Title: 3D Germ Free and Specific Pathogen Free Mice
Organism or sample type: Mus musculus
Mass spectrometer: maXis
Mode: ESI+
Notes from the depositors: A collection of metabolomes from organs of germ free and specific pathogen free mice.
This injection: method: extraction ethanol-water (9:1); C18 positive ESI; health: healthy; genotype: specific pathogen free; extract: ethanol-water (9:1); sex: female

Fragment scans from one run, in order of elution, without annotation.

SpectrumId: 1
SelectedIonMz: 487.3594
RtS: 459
mz_values: [148.0460, 157.0980, 189.0878, 191.0418, 191.1297, 213.9740, 247.0985, 249.2373, 252.9826, 255.1626, 265.2693, 277.1917, 285.1814, 304.0784, 313.9356, 315.1872, 353.1599, 377.2177, 407.9128, 431.2748, 438.1839, 464.1568, 469.2758, 471.2501, 481.0399, 482.2745, 485.3439, 487.3596]
intensity_values: [50, 44, 31, 27, 31, 49, 40, 35, 43, 58, 57, 40, 34, 59, 56, 44, 46, 68, 54, 64, 29, 41, 63, 64, 34, 40, 182, 999]

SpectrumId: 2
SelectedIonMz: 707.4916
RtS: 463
mz_values: [89.0596, 90.0642, 91.0649, 117.0891, 133.0872, 134.0923, 137.1317, 161.1125, 175.1150, 178.1081, 211.1458, 221.1180, 229.1422, 242.2842, 264.2606, 355.2481, 366.3524, 383.8025, 421.3229, 426.3565, 523.3325, 537.3402, 589.1550, 589.5266, 639.6588, 660.2692, 676.9741, 707.4926]
intensity_values: [27, 25, 24, 24, 25, 25, 25, 23, 26, 24, 24, 25, 38, 28, 27, 25, 30, 24, 25, 25, 24, 25, 25, 28, 25, 26, 29, 999]

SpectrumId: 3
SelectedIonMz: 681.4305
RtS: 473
mz_values: [95.0880, 140.0694, 145.1027, 153.1244, 169.9838, 173.0923, 193.1244, 215.1444, 229.1567, 231.0413, 266.1440, 326.1965, 326.2054, 326.2161, 349.1776, 379.3091, 384.2106, 447.1714, 474.8209, 493.2936, 498.2908, 533.2917, 550.8503, 586.3344, 677.4380, 678.4427, 679.4453, 681.4319]
intensity_values: [86, 88, 81, 72, 99, 77, 74, 78, 71, 86, 84, 95, 84, 125, 72, 95, 74, 99, 77, 67, 72, 72, 130, 85, 77, 67, 130, 999]

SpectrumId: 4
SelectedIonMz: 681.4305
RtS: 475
mz_values: [95.0874, 107.0904, 136.0789, 157.0854, 163.1217, 195.0852, 279.1941, 305.1780, 325.1955, 328.2033, 377.2596, 379.3245, 387.0993, 391.2639, 408.8525, 413.3383, 445.1099, 446.2345, 477.3061, 481.3026, 493.3245, 507.3052, 581.3295, 659.5679, 678.4939, 679.4250, 679.6594, 681.4313]
intensity_values: [118, 88, 85, 85, 84, 72, 154, 106, 154, 78, 79, 75, 81, 82, 138, 75, 91, 100, 84, 85, 85, 79, 75, 94, 157, 143, 76, 999]

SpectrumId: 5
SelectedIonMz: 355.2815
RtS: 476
mz_values: [97.0735, 100.0614, 101.0441, 117.0717, 141.1031, 150.0701, 204.0939, 208.1206, 213.1345, 254.2267, 289.1665, 296.3094, 303.3025, 313.1753, 324.3186, 353.3505, 355.2798]
intensity_values: [148, 118, 86, 116, 85, 47, 103, 103, 124, 64, 83, 81, 75, 83, 68, 88, 999]

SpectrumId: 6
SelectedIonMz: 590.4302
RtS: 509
mz_values: [119.0871, 142.9463, 159.0625, 191.0996, 213.1085, 229.1570, 249.1685, 261.1609, 313.2670, 337.1044, 365.1736, 399.3071, 403.2253, 406.8017, 411.3666, 412.3672, 428.3286, 429.3701, 454.3085, 457.1857, 457.3260, 460.3620, 508.9845, 529.1735, 535.3325, 581.0668, 588.3730, 590.4335]
intensity_values: [193, 168, 157, 168, 172, 183, 179, 233, 157, 183, 276, 186, 175, 211, 999, 483, 225, 208, 179, 165, 165, 179, 269, 168, 208, 157, 168, 354]

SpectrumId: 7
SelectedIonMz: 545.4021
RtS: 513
mz_values: [147.0394, 216.9857, 233.1344, 256.1738, 279.1449, 293.1729, 297.2578, 308.0190, 312.7960, 319.1705, 319.2486, 331.1783, 344.2150, 349.2713, 349.8697, 361.2340, 375.2558, 383.3003, 384.0362, 389.2230, 399.3472, 417.2972, 419.1632, 423.3001, 488.5074, 503.2073, 517.1166, 545.4018]
intensity_values: [83, 88, 176, 118, 107, 95, 158, 125, 104, 86, 104, 114, 95, 83, 83, 116, 132, 141, 90, 93, 139, 134, 86, 144, 141, 95, 90, 999]

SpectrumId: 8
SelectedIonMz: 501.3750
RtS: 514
mz_values: [87.0413, 91.0515, 107.0823, 123.0833, 125.0961, 139.9933, 141.0867, 167.1811, 168.0364, 186.0849, 197.1343, 233.0826, 242.2852, 267.1506, 298.8085, 336.9948, 352.2828, 365.3065, 372.1466, 383.2570, 418.9877, 427.3541, 457.2922, 463.2753, 497.9498, 498.3846, 499.3481, 501.3773]
intensity_values: [55, 72, 94, 105, 89, 55, 91, 68, 95, 91, 86, 97, 71, 80, 65, 57, 68, 81, 63, 75, 92, 83, 78, 74, 57, 61, 69, 999]

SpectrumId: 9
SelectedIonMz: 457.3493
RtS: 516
mz_values: [108.0409, 115.9624, 150.0384, 164.9192, 177.1276, 185.0748, 190.1115, 196.8719, 203.0190, 209.0134, 213.0185, 241.9696, 242.8486, 252.2655, 255.0896, 258.2456, 302.0402, 333.2284, 371.1807, 374.1201, 386.9784, 403.3688, 421.0530, 421.3427, 429.9879, 455.3172, 457.3493]
intensity_values: [107, 156, 141, 67, 154, 152, 134, 87, 145, 139, 76, 121, 85, 87, 80, 74, 114, 136, 105, 110, 51, 83, 101, 94, 54, 110, 999]

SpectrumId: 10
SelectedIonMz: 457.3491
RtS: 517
mz_values: [101.0580, 133.9332, 138.1248, 145.0165, 145.1075, 169.1141, 171.1105, 181.1234, 188.9073, 202.1729, 204.1392, 226.9413, 244.8655, 256.2655, 263.7691, 280.1182, 284.2723, 285.2216, 286.1287, 310.1536, 313.0485, 373.1719, 403.2886, 437.7927, 449.8110, 455.1854, 455.3381, 457.3497]
intensity_values: [118, 110, 75, 85, 101, 94, 88, 109, 90, 90, 90, 99, 114, 74, 79, 88, 85, 72, 88, 83, 72, 86, 75, 72, 88, 103, 169, 999]

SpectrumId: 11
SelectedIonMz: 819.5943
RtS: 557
mz_values: [87.0395, 107.9687, 116.0395, 120.1023, 125.0005, 140.0732, 182.8936, 183.9004, 184.0325, 184.0727, 185.0794, 249.2594, 310.7003, 338.8731, 340.2944, 341.3073, 342.7741, 367.3306, 368.3180, 411.8611, 425.4987, 449.2173, 633.5776, 634.5895, 635.5897, 636.5940, 815.6688, 816.6859]
intensity_values: [84, 78, 75, 75, 118, 95, 80, 78, 100, 999, 131, 79, 86, 74, 80, 74, 82, 79, 75, 79, 79, 92, 505, 139, 112, 104, 80, 87]

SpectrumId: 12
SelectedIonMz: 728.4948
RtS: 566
mz_values: [108.0824, 117.0890, 172.8495, 175.1323, 204.1538, 223.8857, 273.1789, 287.1658, 311.2193, 339.2885, 340.2946, 363.2958, 367.3239, 368.3221, 392.2934, 393.2951, 420.2625, 463.3141, 550.5345, 589.5562, 655.4965, 685.4357, 686.4385, 686.5887, 687.3871, 687.4493, 724.7292, 728.4918]
intensity_values: [138, 138, 129, 211, 156, 134, 122, 182, 125, 697, 149, 125, 358, 149, 205, 198, 140, 142, 125, 154, 134, 999, 590, 174, 131, 151, 127, 274]

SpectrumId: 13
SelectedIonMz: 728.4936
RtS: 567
mz_values: [117.0921, 181.9592, 184.8855, 186.1227, 229.1509, 258.2456, 273.1885, 291.2593, 314.2034, 316.2115, 339.2845, 351.9469, 361.2675, 369.8989, 383.1985, 392.2869, 419.2072, 452.7208, 564.3739, 589.5493, 591.5660, 602.5316, 672.5581, 676.0889, 685.4344, 686.2626, 686.4368, 687.4442]
intensity_values: [127, 116, 129, 169, 129, 129, 133, 119, 157, 165, 286, 144, 129, 148, 119, 243, 125, 146, 121, 324, 144, 155, 138, 121, 999, 125, 796, 296]

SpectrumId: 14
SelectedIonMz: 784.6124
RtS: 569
mz_values: [85.9891, 109.0992, 113.8527, 116.0736, 120.9729, 124.0863, 125.0892, 127.9085, 154.1197, 184.0726, 224.1499, 243.2822, 255.9663, 294.2179, 304.1162, 349.9951, 361.3086, 361.8264, 389.3003, 395.1267, 395.3526, 395.4152, 396.3586, 453.3337, 464.3097, 493.3420, 643.6071, 753.4111]
intensity_values: [74, 77, 70, 97, 113, 66, 82, 92, 86, 999, 68, 70, 77, 70, 75, 73, 69, 90, 74, 78, 120, 69, 82, 129, 78, 73, 188, 77]

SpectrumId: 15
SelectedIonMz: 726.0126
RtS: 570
mz_values: [101.0959, 116.0778, 117.0931, 131.0297, 175.1348, 186.1225, 215.1426, 233.1733, 235.1563, 244.1708, 273.1912, 281.2804, 302.1951, 309.2404, 311.3133, 331.2244, 339.2871, 349.2443, 386.2861, 484.0480, 535.3683, 614.2836, 685.4340, 686.4348, 687.4332, 688.2004, 688.4559, 723.4536]
intensity_values: [124, 94, 183, 94, 215, 136, 119, 185, 109, 113, 103, 109, 106, 94, 101, 126, 126, 106, 98, 99, 103, 106, 999, 350, 114, 98, 109, 96]

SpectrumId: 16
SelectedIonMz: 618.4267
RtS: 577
mz_values: [70.9275, 87.0394, 101.0960, 102.8787, 112.0234, 115.0693, 117.0889, 133.0973, 154.0829, 164.9268, 191.1875, 197.1565, 207.9887, 271.1912, 313.2668, 337.2794, 344.7752, 353.2683, 409.3071, 529.2875, 537.7404, 614.6785, 615.4442, 615.5295, 615.5793, 616.4439, 616.5679, 618.4265]
intensity_values: [99, 114, 130, 99, 106, 124, 112, 114, 106, 101, 128, 120, 118, 130, 105, 103, 101, 101, 103, 114, 130, 108, 999, 105, 192, 403, 190, 130]

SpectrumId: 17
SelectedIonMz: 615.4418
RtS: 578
mz_values: [103.0542, 121.8997, 125.0761, 132.1131, 133.0872, 184.8892, 190.9046, 201.0188, 277.0992, 277.1985, 284.8148, 291.2392, 344.7976, 346.6753, 375.1939, 387.2407, 413.3794, 415.2082, 419.2930, 425.3390, 427.3580, 441.3149, 454.3637, 464.9697, 473.3500, 611.8998, 612.1730, 615.4427]
intensity_values: [88, 95, 76, 119, 107, 87, 75, 126, 75, 76, 124, 75, 87, 93, 82, 82, 90, 127, 109, 190, 82, 90, 82, 80, 78, 126, 87, 999]

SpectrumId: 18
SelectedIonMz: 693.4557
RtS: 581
mz_values: [152.0125, 165.0905, 177.0854, 181.9567, 183.1034, 190.9102, 211.0950, 227.1258, 233.1100, 311.1702, 337.2067, 346.1316, 377.1758, 394.1877, 437.2176, 463.4211, 483.3730, 484.3728, 505.3550, 505.4091, 524.2877, 543.3238, 547.5020, 646.4688, 647.7481, 690.4578, 691.4636, 693.4550]
intensity_values: [85, 69, 76, 99, 68, 76, 91, 109, 105, 92, 63, 69, 62, 67, 211, 62, 62, 73, 154, 72, 68, 62, 66, 68, 76, 72, 105, 999]

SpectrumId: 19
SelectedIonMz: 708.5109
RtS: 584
mz_values: [133.0801, 171.0614, 212.1058, 310.1437, 310.3258, 321.0981, 346.6718, 364.9763, 379.8443, 397.2524, 439.1959, 461.2499, 495.2622, 496.2660, 497.2776, 551.3271, 552.3313, 553.3341, 555.3722, 607.3897, 607.4952, 608.3954, 663.4504, 664.4573, 665.4556, 668.5696, 705.4856, 706.4676]
intensity_values: [82, 91, 95, 94, 101, 82, 82, 88, 84, 98, 113, 84, 688, 163, 120, 881, 398, 187, 86, 999, 95, 276, 694, 657, 112, 84, 127, 88]

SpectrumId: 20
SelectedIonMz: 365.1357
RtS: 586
mz_values: [124.0777, 183.1840, 184.1727, 184.8883, 203.9491, 237.0169, 245.0312, 252.1487, 257.1575, 303.2264, 321.0016, 337.1845, 349.3376]
intensity_values: [543, 348, 999, 250, 727, 402, 684, 640, 510, 565, 576, 478, 348]

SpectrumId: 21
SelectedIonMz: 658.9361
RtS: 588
mz_values: [84.9199, 87.0448, 113.0992, 117.0977, 145.0887, 175.1309, 186.1259, 200.1210, 203.1242, 219.1404, 229.1393, 313.1976, 343.0654, 371.2581, 380.7439, 387.2330, 455.3817, 474.2506, 484.3776, 492.9993, 495.2710, 551.3312, 574.7931, 607.3920, 611.8443, 633.4402, 640.4487, 657.1879]
intensity_values: [143, 289, 181, 176, 148, 135, 143, 197, 220, 179, 153, 140, 166, 156, 161, 184, 140, 156, 164, 169, 314, 623, 153, 999, 140, 161, 138, 135]

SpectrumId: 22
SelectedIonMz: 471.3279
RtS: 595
mz_values: [155.0220, 156.1800, 187.1113, 231.9337, 247.0611, 252.8689, 316.8622, 324.7950, 349.0813, 353.3019, 359.1736, 404.9953, 416.2861, 429.2751, 433.2050, 445.2780, 452.0612, 469.3048, 469.3745, 471.3318]
intensity_values: [126, 144, 119, 80, 62, 94, 121, 99, 121, 99, 80, 80, 80, 66, 85, 131, 126, 133, 110, 999]

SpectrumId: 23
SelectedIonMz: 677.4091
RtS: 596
mz_values: [175.1331, 181.9484, 186.1201, 227.1302, 233.1723, 245.0623, 252.8720, 255.0610, 279.1578, 327.1996, 381.3136, 399.1440, 414.7949, 439.1953, 439.2832, 495.2662, 496.2653, 496.3407, 551.3246, 555.5870, 568.6179, 607.3882, 607.4503, 608.3960, 663.4484, 664.4575, 664.5074, 677.4113]
intensity_values: [125, 121, 121, 131, 118, 166, 123, 125, 116, 131, 138, 123, 114, 181, 134, 540, 230, 157, 846, 125, 136, 999, 129, 334, 734, 230, 116, 588]

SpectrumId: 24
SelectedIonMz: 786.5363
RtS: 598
mz_values: [77.9540, 124.0876, 184.0730, 184.1054, 186.1208, 200.1180, 215.1476, 215.1681, 232.9188, 233.1713, 244.1655, 321.3078, 330.9827, 331.2322, 367.3192, 395.3481, 421.2940, 483.3363, 494.2927, 506.3465, 605.5480, 617.9163, 698.4697, 699.4487, 726.5161, 783.5984, 784.6094, 786.5328]
intensity_values: [92, 504, 999, 107, 94, 127, 107, 92, 95, 261, 99, 95, 94, 92, 90, 152, 112, 102, 89, 144, 266, 102, 92, 92, 104, 175, 224, 227]

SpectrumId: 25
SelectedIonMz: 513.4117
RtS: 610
mz_values: [133.0882, 157.1206, 181.9513, 183.9544, 186.8886, 191.1080, 196.9781, 228.2342, 232.7945, 263.1210, 274.2807, 280.8645, 283.2661, 309.8147, 316.1942, 334.8127, 343.1277, 365.1585, 365.8046, 371.1658, 438.3884, 445.2701, 456.4764, 470.8063, 473.2680, 489.8129, 511.3914, 513.4138]
intensity_values: [134, 84, 153, 92, 102, 86, 121, 105, 111, 140, 127, 102, 111, 115, 96, 105, 105, 119, 88, 96, 88, 92, 115, 109, 100, 86, 96, 999]

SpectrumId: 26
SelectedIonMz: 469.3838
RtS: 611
mz_values: [92.0577, 135.0122, 146.9043, 161.0921, 162.9011, 164.0194, 176.1132, 178.9684, 185.1073, 198.9639, 241.2066, 257.9391, 280.2916, 302.0404, 304.1168, 304.9840, 305.3208, 310.1295, 311.0578, 347.3232, 384.1643, 404.3877, 431.3040, 467.2028, 467.5509, 469.3852]
intensity_values: [95, 108, 45, 78, 99, 59, 87, 108, 119, 87, 89, 70, 83, 66, 68, 112, 123, 121, 53, 68, 102, 114, 59, 53, 112, 999]

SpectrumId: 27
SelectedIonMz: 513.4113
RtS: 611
mz_values: [121.0999, 122.1061, 208.8785, 224.1831, 240.2690, 256.2594, 283.2480, 284.8158, 288.0151, 317.1809, 325.8026, 355.8099, 372.1812, 401.2160, 415.8119, 420.9839, 423.4469, 426.7954, 429.2794, 444.8421, 445.3664, 469.3194, 470.3145, 471.7900, 473.2764, 491.3444, 511.3882, 513.4117]
intensity_values: [107, 185, 126, 129, 111, 142, 153, 124, 105, 105, 113, 140, 107, 131, 122, 113, 105, 126, 135, 135, 105, 118, 107, 124, 109, 111, 120, 999]

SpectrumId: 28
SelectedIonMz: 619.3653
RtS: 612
mz_values: [140.9616, 143.0865, 162.9214, 165.0520, 165.1261, 184.9316, 185.8925, 219.1725, 233.1220, 262.1544, 284.8105, 285.1648, 337.1060, 406.1364, 447.3528, 561.3983, 563.3405, 573.3559, 592.7690, 594.4059, 596.2296, 615.3641, 615.5861, 616.5944, 617.3472, 617.4072, 617.4438, 619.3636]
intensity_values: [128, 155, 97, 112, 128, 150, 164, 117, 92, 105, 182, 123, 128, 101, 117, 121, 92, 166, 121, 173, 94, 97, 126, 101, 103, 215, 234, 999]

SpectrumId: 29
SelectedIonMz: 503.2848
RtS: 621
mz_values: [125.0829, 146.0937, 146.9093, 150.0996, 158.9574, 171.1369, 175.9552, 184.8886, 256.1038, 284.8094, 296.9323, 311.1529, 334.2894, 365.0145, 383.1136, 392.2919, 392.4494, 399.2371, 411.2728, 421.2373, 437.1867, 457.2745, 459.2841, 465.1261, 468.9925, 501.2917, 501.3394, 501.3708]
intensity_values: [414, 405, 360, 387, 387, 594, 486, 414, 630, 333, 450, 423, 423, 315, 387, 594, 342, 432, 495, 522, 630, 711, 755, 333, 324, 513, 576, 999]

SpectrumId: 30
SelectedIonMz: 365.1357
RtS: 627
mz_values: [125.0653, 149.1320, 151.0730, 185.8875, 284.2961, 284.9808, 285.2885, 305.2346, 314.2465, 363.2130]
intensity_values: [824, 555, 999, 555, 856, 634, 936, 698, 904, 729]

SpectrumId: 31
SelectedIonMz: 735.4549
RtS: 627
mz_values: [87.0471, 99.0758, 117.1021, 131.0371, 158.1066, 184.0783, 203.1329, 216.9215, 248.1784, 251.2033, 283.8712, 313.7111, 337.2365, 340.2878, 344.7688, 350.8300, 351.7278, 360.2263, 371.2353, 371.7372, 553.3463, 566.9899, 591.5899, 620.4005, 626.9235, 677.9785, 733.5817, 735.4534]
intensity_values: [156, 121, 147, 125, 139, 147, 114, 224, 132, 136, 169, 117, 125, 121, 119, 121, 125, 128, 156, 158, 139, 132, 191, 130, 156, 117, 185, 999]

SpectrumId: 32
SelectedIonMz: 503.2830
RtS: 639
mz_values: [135.0237, 151.0995, 168.0766, 176.9609, 181.1128, 190.9649, 216.9298, 225.1066, 229.0787, 246.1028, 248.0024, 255.2388, 273.0308, 341.1162, 399.2393, 412.2684, 415.1634, 415.2444, 439.1416, 445.0977, 457.2765, 458.2878, 459.2806, 459.3430, 460.1230, 499.5922, 501.3825, 503.2821]
intensity_values: [84, 97, 148, 168, 101, 137, 152, 152, 82, 135, 121, 130, 99, 88, 90, 112, 148, 88, 77, 117, 254, 121, 112, 79, 88, 90, 187, 999]

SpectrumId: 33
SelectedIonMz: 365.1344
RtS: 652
mz_values: [87.0450, 90.9756, 105.0310, 155.0368, 183.1885, 184.1699, 184.8909, 192.0376, 192.1478, 201.0552, 201.1229, 205.9182, 246.1307, 264.1599, 307.1301, 324.3293, 342.8695, 350.1069, 350.3190, 363.1968]
intensity_values: [746, 577, 619, 605, 999, 647, 732, 999, 633, 647, 563, 506, 718, 703, 352, 830, 746, 605, 647, 506]

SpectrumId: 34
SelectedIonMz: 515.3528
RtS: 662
mz_values: [119.0091, 120.9972, 136.0745, 184.8857, 201.1260, 221.0039, 266.0634, 277.0596, 289.7823, 309.8216, 315.1028, 315.1801, 318.7880, 361.3170, 363.7824, 363.8189, 381.8265, 396.9789, 399.8397, 408.7970, 411.2657, 415.7958, 469.3428, 470.0948, 471.3154, 508.8233, 513.5018, 515.3541]
intensity_values: [123, 120, 128, 118, 163, 104, 102, 123, 106, 113, 132, 106, 111, 125, 128, 142, 120, 132, 125, 120, 106, 123, 324, 113, 104, 180, 139, 999]

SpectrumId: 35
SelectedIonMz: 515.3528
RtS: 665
mz_values: [90.9792, 97.0638, 116.9921, 158.9697, 175.0358, 184.8842, 210.1213, 231.1019, 234.1246, 242.9230, 244.9254, 285.2688, 305.1644, 318.7937, 325.8168, 343.7610, 354.8206, 379.2823, 381.8572, 426.8013, 427.7937, 444.8126, 469.3045, 469.3362, 482.2965, 500.3167, 513.3464, 515.3563]
intensity_values: [95, 140, 129, 89, 125, 129, 95, 114, 148, 104, 93, 99, 99, 110, 99, 95, 110, 129, 138, 112, 146, 129, 108, 125, 97, 112, 106, 999]

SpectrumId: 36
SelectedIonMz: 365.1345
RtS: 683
mz_values: [90.9792, 158.9668, 160.0313, 162.0493, 163.0174, 183.1809, 184.1885, 184.8879, 247.0824, 289.1254, 294.0881, 305.1672, 324.3196, 329.1399, 362.1400, 363.2492]
intensity_values: [438, 307, 289, 570, 508, 377, 999, 421, 561, 473, 298, 368, 543, 394, 307, 430]

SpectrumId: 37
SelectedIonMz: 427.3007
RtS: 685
mz_values: [90.9776, 132.1084, 132.9896, 165.9343, 172.0037, 177.0668, 184.8826, 185.8952, 186.8993, 226.9501, 243.8472, 256.9950, 258.9394, 260.0601, 261.0034, 261.8552, 274.2739, 285.2185, 288.9503, 317.3155, 330.3391, 355.9299, 371.1679, 384.2695, 384.3085, 425.2854, 425.3577, 427.3033]
intensity_values: [118, 153, 96, 101, 122, 105, 135, 98, 131, 135, 116, 103, 122, 116, 101, 98, 96, 116, 103, 105, 111, 125, 125, 120, 125, 114, 105, 999]

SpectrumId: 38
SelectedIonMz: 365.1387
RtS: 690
mz_values: [134.0169, 158.9681, 159.0433, 160.9517, 162.0556, 174.1333, 182.1506, 183.1823, 184.8893, 204.1689, 213.0139, 303.2765, 317.1716, 324.3706, 326.3790, 363.1725]
intensity_values: [718, 952, 874, 406, 687, 765, 609, 593, 609, 999, 937, 546, 827, 546, 671, 905]

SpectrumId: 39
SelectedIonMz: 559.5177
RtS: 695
mz_values: [90.9793, 115.0756, 118.9698, 119.9213, 158.9699, 190.9055, 216.9191, 218.9180, 226.9514, 252.8781, 255.0607, 266.8449, 284.8254, 288.0619, 295.8740, 324.9809, 330.8410, 334.2957, 352.9019, 354.9662, 355.0449, 357.1492, 425.2561, 443.1911, 515.3312, 531.9886, 557.4224, 559.5162]
intensity_values: [115, 93, 81, 84, 191, 90, 289, 112, 174, 83, 84, 99, 112, 99, 90, 88, 133, 78, 81, 80, 86, 78, 93, 83, 168, 88, 99, 999]

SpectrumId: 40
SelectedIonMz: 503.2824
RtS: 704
mz_values: [107.9711, 152.0815, 161.9921, 162.0655, 176.0637, 181.9543, 183.0609, 184.8869, 186.9951, 253.8728, 253.9805, 261.8593, 278.1368, 280.7853, 284.9409, 301.2507, 324.9072, 397.0672, 399.2342, 400.2349, 457.2738, 458.2897, 458.3398, 459.3276, 480.5187, 500.2938, 501.3352, 503.2844]
intensity_values: [158, 128, 181, 117, 126, 147, 121, 231, 151, 140, 117, 126, 135, 170, 119, 128, 124, 117, 154, 119, 307, 147, 126, 119, 121, 174, 197, 999]

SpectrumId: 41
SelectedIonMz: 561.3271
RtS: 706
mz_values: [90.9781, 158.9676, 184.0653, 184.8874, 184.9847, 206.8918, 218.9159, 223.1282, 249.1784, 256.9099, 277.2090, 302.0134, 323.1571, 326.8590, 343.1283, 353.1422, 372.2165, 409.2721, 501.3279, 513.4666, 515.3141, 516.3255, 532.2153, 545.4071, 559.3806, 559.4481, 559.5139, 561.3220]
intensity_values: [188, 96, 148, 86, 112, 104, 89, 96, 84, 96, 91, 81, 101, 88, 101, 99, 88, 96, 89, 123, 195, 99, 93, 81, 713, 89, 999, 481]

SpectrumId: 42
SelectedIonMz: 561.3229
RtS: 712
mz_values: [82.9439, 90.9757, 132.9850, 133.9817, 134.0162, 158.9657, 185.8898, 216.9240, 226.1278, 240.9165, 278.0629, 282.2890, 287.1555, 287.9983, 303.0880, 309.3423, 310.3075, 315.8795, 330.8488, 437.2028, 457.2798, 490.5916, 515.3320, 516.3093, 517.3441, 559.3824, 559.5159, 561.3231]
intensity_values: [137, 83, 96, 71, 102, 78, 77, 190, 80, 83, 71, 80, 72, 78, 77, 86, 99, 75, 99, 81, 115, 72, 130, 77, 72, 826, 999, 464]

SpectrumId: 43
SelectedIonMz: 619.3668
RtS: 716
mz_values: [107.9710, 134.0188, 195.0415, 210.9093, 216.9213, 226.9541, 228.9228, 233.0831, 234.8923, 258.8312, 276.0155, 286.9877, 334.9661, 344.7651, 348.9262, 357.1468, 382.9700, 485.3628, 490.9978, 516.3218, 553.4212, 564.0827, 573.3896, 616.5941, 616.8654, 617.3967, 617.5074, 619.3657]
intensity_values: [114, 145, 112, 118, 241, 136, 105, 121, 94, 136, 101, 121, 212, 118, 105, 110, 112, 96, 107, 127, 98, 116, 96, 125, 105, 190, 103, 999]

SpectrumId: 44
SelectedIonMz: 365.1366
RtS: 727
mz_values: [90.9850, 140.9590, 158.9645, 162.9929, 176.9739, 184.8907, 186.1172, 214.2559, 217.0437, 227.0281, 232.9760, 254.9750, 295.0880, 339.1763, 349.1997, 349.3297, 354.7377, 363.1662, 363.4314]
intensity_values: [745, 521, 830, 633, 633, 507, 633, 521, 380, 942, 422, 774, 830, 577, 703, 647, 999, 492, 577]

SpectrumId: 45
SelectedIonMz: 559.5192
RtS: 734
mz_values: [59.0771, 90.9778, 119.9545, 136.0099, 143.0917, 146.9866, 158.9618, 179.1072, 216.9275, 226.9634, 239.0172, 257.7100, 269.9104, 282.2760, 300.8436, 301.1471, 316.9729, 336.1461, 343.1837, 374.8253, 387.2534, 421.2426, 436.0035, 436.7261, 493.2162, 503.2928, 515.3188, 559.5181]
intensity_values: [132, 155, 109, 186, 111, 141, 158, 118, 118, 186, 183, 111, 114, 102, 137, 104, 114, 111, 116, 109, 102, 107, 160, 165, 104, 102, 243, 999]

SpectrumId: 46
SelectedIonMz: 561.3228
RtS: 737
mz_values: [121.0014, 134.9590, 135.0005, 158.9621, 182.8934, 196.1362, 200.9552, 214.9288, 216.9179, 217.0819, 218.9117, 225.1124, 256.8896, 269.9813, 302.9597, 330.8629, 391.2641, 445.1142, 453.2283, 486.7330, 493.2232, 515.3126, 516.3157, 536.3561, 537.3622, 559.3776, 559.5175, 561.3199]
intensity_values: [109, 130, 109, 128, 116, 116, 188, 135, 107, 156, 177, 105, 105, 128, 121, 112, 121, 137, 132, 153, 116, 237, 130, 267, 109, 525, 997, 999]

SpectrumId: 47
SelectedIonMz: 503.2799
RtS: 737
mz_values: [104.0088, 158.9596, 162.0547, 163.0005, 170.9675, 198.0842, 209.0248, 210.0521, 212.2010, 224.9663, 256.8673, 259.2367, 338.2583, 338.8655, 348.9846, 353.2363, 357.1795, 364.9833, 399.2272, 445.2736, 447.3145, 457.2830, 457.8103, 458.2830, 459.2788, 501.3396, 501.3725, 503.2796]
intensity_values: [98, 113, 101, 109, 103, 118, 103, 101, 107, 124, 94, 126, 101, 109, 118, 180, 96, 105, 141, 94, 96, 396, 98, 103, 111, 143, 109, 999]

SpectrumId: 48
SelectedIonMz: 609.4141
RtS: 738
mz_values: [106.9630, 133.0858, 135.0168, 204.1451, 216.9230, 218.9164, 226.9565, 270.9727, 277.1355, 286.8153, 309.3387, 310.3044, 311.2891, 329.1334, 358.2361, 387.1935, 392.1771, 395.2418, 399.2473, 413.1973, 440.9597, 470.9525, 476.3690, 522.3454, 591.3612, 607.1642, 607.4052, 609.4164]
intensity_values: [154, 111, 154, 169, 214, 154, 156, 123, 130, 113, 120, 108, 142, 128, 111, 130, 125, 161, 137, 132, 116, 108, 152, 108, 111, 118, 156, 999]

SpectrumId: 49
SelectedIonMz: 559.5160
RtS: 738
mz_values: [90.9775, 107.9645, 132.9849, 148.9836, 158.9676, 163.0024, 175.9522, 212.9315, 216.9239, 218.9137, 226.9520, 227.9458, 246.8393, 284.8118, 284.9767, 302.9637, 329.7071, 372.2308, 386.9745, 387.0762, 414.1716, 427.1690, 494.2349, 513.3752, 515.3271, 516.3224, 556.9935, 559.5149]
intensity_values: [243, 109, 154, 139, 175, 121, 121, 129, 218, 142, 235, 129, 119, 121, 111, 144, 116, 119, 139, 114, 119, 114, 142, 144, 162, 126, 114, 999]

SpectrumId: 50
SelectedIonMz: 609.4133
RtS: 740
mz_values: [135.0044, 146.0336, 148.9887, 158.9652, 163.0029, 175.0572, 200.9543, 213.0073, 219.2670, 226.9599, 250.2054, 256.0530, 266.9853, 291.2836, 299.3030, 308.3087, 309.7834, 310.3070, 311.2891, 314.2991, 350.9005, 355.0684, 377.1992, 381.2018, 387.1434, 472.9485, 565.5704, 609.4148]
intensity_values: [113, 100, 122, 191, 104, 92, 107, 104, 109, 102, 89, 105, 104, 100, 89, 98, 102, 130, 102, 98, 107, 94, 117, 102, 98, 98, 98, 999]

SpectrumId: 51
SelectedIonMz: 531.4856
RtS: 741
mz_values: [90.9765, 106.9673, 118.9701, 135.0008, 158.9637, 161.0242, 162.0499, 163.0053, 197.9895, 199.1744, 212.8361, 221.0809, 226.9536, 252.8819, 258.8341, 264.9591, 293.0946, 313.0316, 315.1630, 334.8057, 336.9770, 341.8440, 381.7957, 401.0651, 489.1227, 503.2697, 529.3408, 531.4884]
intensity_values: [135, 61, 67, 67, 180, 53, 45, 74, 61, 44, 51, 53, 53, 52, 52, 57, 56, 56, 47, 51, 49, 79, 47, 53, 50, 83, 47, 999]
